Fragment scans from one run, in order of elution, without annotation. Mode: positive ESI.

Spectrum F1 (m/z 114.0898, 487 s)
74.9370 (10), 79.0532 (10), 80.9955 (8), 99.0040 (10), 100.0039 (5), 114.0885 (100)

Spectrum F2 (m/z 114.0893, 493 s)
80.9917 (9), 92.9408 (8), 99.0021 (22), 114.0898 (100)

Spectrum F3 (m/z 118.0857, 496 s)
76.9334 (22), 118.0853 (100)

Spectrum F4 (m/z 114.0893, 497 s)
80.9944 (9), 89.9994 (14), 96.0812 (6), 99.0042 (7), 114.0902 (100)

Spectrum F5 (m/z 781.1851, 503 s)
225.0409 (7), 300.0600 (4), 355.0707 (6), 357.0712 (5), 371.0995 (9), 372.1005 (5), 373.0987 (6), 430.0847 (5), 447.1147 (4), 781.1861 (100)

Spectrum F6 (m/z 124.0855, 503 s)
84.0381 (6), 101.9469 (6), 106.0739 (13), 124.0841 (100)

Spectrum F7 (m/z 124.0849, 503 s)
83.0594 (4), 106.0739 (4), 108.0401 (5), 124.0846 (100)

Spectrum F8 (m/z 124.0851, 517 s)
83.0596 (4), 107.0756 (3), 108.0421 (3), 115.9553 (3), 124.0846 (100)

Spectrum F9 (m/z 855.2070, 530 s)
299.0669 (11), 355.0662 (18), 356.0680 (9), 357.0668 (10), 371.0997 (24), 372.1039 (17), 373.0961 (10), 374.0984 (9), 445.1187 (10), 855.2070 (100)

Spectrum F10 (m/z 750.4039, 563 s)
219.0908 (5), 331.1422 (3), 653.3149 (4), 693.3487 (6), 694.3523 (4), 695.3502 (5), 709.3790 (100), 710.3800 (46), 711.3815 (38), 712.3793 (14)

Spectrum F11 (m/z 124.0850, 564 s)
83.0592 (3), 105.0712 (6), 106.0703 (3), 124.0852 (100)

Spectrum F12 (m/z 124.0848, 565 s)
92.9340 (3), 97.0605 (2), 106.0751 (2), 111.0266 (2), 124.0861 (100)

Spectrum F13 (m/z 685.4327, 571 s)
665.4600 (1), 685.4330 (100)

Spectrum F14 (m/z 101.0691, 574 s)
78.3642 (5), 93.1212 (10), 101.0681 (100)

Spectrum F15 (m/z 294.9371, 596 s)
81.0719 (18), 90.9754 (100), 91.9788 (23), 158.9614 (95), 159.9530 (15), 203.0826 (14), 226.9503 (31), 233.1370 (16), 254.2746 (17), 293.1759 (16)

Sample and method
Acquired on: maXis
Study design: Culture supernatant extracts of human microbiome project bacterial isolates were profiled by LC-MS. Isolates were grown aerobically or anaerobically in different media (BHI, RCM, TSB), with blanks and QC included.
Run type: blank
Method: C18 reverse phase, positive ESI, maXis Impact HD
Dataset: HMP cultures full set
Tags: bacteria, cultures, gut
Accession: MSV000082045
